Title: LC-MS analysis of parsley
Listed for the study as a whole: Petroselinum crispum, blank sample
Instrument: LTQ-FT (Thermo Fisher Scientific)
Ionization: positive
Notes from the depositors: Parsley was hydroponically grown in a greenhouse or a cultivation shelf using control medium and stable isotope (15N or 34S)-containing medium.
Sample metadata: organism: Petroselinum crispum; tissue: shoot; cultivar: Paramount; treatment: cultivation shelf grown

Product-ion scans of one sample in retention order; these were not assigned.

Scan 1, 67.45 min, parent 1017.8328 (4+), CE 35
pic 970.8192 / 100.0
pic 878.7882 / 87.4
pic 1155.7888 / 83.1
pic 1063.6976 / 69.3
pic 1247.2819 / 44.6
pic 765.6933 / 43.7
pic 1268.8318 / 42.6
pic 1155.0754 / 37.9
pic 914.3831 / 32.9
pic 998.7245 / 30.9

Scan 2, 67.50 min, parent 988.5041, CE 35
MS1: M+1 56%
pic 826.4364 / 100.0
pic 679.5020 / 53.9
pic 697.3945 / 13.2
pic 808.6007 / 11.2
pic 841.4678 / 9.4
pic 859.4080 / 8.8
pic 661.4515 / 5.9
pic 970.4503 / 5.3
pic 790.4843 / 3.3
pic 751.5901 / 3.3

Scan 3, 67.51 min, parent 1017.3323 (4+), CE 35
pic 854.3557 / 100.0
pic 998.5591 / 90.2
pic 1001.0383 / 28.2
pic 308.2187 / 25.6
pic 988.9624 / 25.1
pic 707.4539 / 22.3
pic 887.4170 / 22.2
pic 836.2361 / 19.8
pic 1263.6086 / 17.8
pic 725.1392 / 17.6

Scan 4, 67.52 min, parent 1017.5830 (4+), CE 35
pic 970.7017 / 100.0
pic 854.7146 / 68.0
pic 777.7136 / 63.1
pic 822.0759 / 62.6
pic 1155.8545 / 55.8
pic 1155.1077 / 52.4
pic 1120.0532 / 49.5
pic 999.6099 / 47.8
pic 1212.1815 / 43.1
pic 1268.7654 / 41.4

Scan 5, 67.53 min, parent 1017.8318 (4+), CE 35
pic 970.8840 / 100.0
pic 878.8168 / 51.3
pic 1155.1157 / 47.1
pic 1247.6035 / 46.4
pic 1268.6897 / 41.6
pic 765.7261 / 38.4
pic 1183.5054 / 36.3
pic 1063.4457 / 29.0
pic 1156.0409 / 24.8
pic 1120.0190 / 21.3

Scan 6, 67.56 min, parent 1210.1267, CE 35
pic 1047.5322 / 100.0
pic 1046.5718 / 53.5
pic 936.4995 / 46.6
pic 1116.4874 / 43.1
pic 1184.5413 / 31.0
pic 1191.6852 / 30.3
pic 1192.7793 / 25.3
pic 966.0647 / 24.9
pic 1165.7742 / 21.2
pic 1070.7860 / 20.7

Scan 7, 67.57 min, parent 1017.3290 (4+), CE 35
pic 998.4464 / 100.0
pic 854.3829 / 83.4
pic 308.1875 / 62.4
pic 707.6068 / 32.4
pic 725.4222 / 26.5
pic 887.3831 / 23.0
pic 1329.0199 / 21.0
pic 836.6152 / 17.7
pic 1155.5762 / 17.6
pic 975.3206 / 17.3

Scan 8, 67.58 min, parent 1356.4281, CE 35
pic 1198.2612 / 100.0
pic 1247.3271 / 47.9
pic 1231.9744 / 27.2
pic 1247.9287 / 20.2
pic 1304.0591 / 18.1
pic 1219.0171 / 16.0
pic 1183.3699 / 14.2
pic 570.4522 / 13.9
pic 1338.0125 / 11.9
pic 1198.8812 / 9.9

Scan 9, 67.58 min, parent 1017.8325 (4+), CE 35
pic 1063.8171 / 100.0
pic 878.7607 / 88.4
pic 971.2927 / 79.9
pic 1155.9031 / 71.4
pic 1247.6238 / 63.7
pic 970.6401 / 46.0
pic 765.6351 / 38.9
pic 1155.1201 / 32.8
pic 778.0925 / 28.2
pic 1268.5876 / 27.0

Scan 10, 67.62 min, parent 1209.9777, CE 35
pic 1177.5701 / 100.0
pic 897.0762 / 94.5
pic 1192.0461 / 49.5
pic 559.5069 / 45.6
pic 410.6676 / 44.6
pic 1191.4421 / 40.2
pic 1011.6322 / 38.3
pic 841.6975 / 36.3
pic 797.6279 / 31.2
pic 824.8464 / 30.6

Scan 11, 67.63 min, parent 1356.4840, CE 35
pic 1198.2937 / 100.0
pic 1247.4678 / 56.8
pic 1231.8585 / 33.5
pic 1183.4153 / 20.1
pic 1303.9885 / 15.2
pic 570.5752 / 11.3
pic 1248.4036 / 9.7
pic 1154.9824 / 9.7
pic 1218.9604 / 9.3
pic 1338.2527 / 9.0

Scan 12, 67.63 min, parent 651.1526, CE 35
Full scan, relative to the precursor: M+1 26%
pic 271.0708 / 100.0
pic 519.1376 / 62.5
pic 433.1559 / 6.6
pic 565.2846 / 5.0
pic 475.2701 / 4.0
pic 633.3988 / 3.0
pic 403.1857 / 2.5
pic 564.6330 / 2.2
pic 632.5650 / 2.1
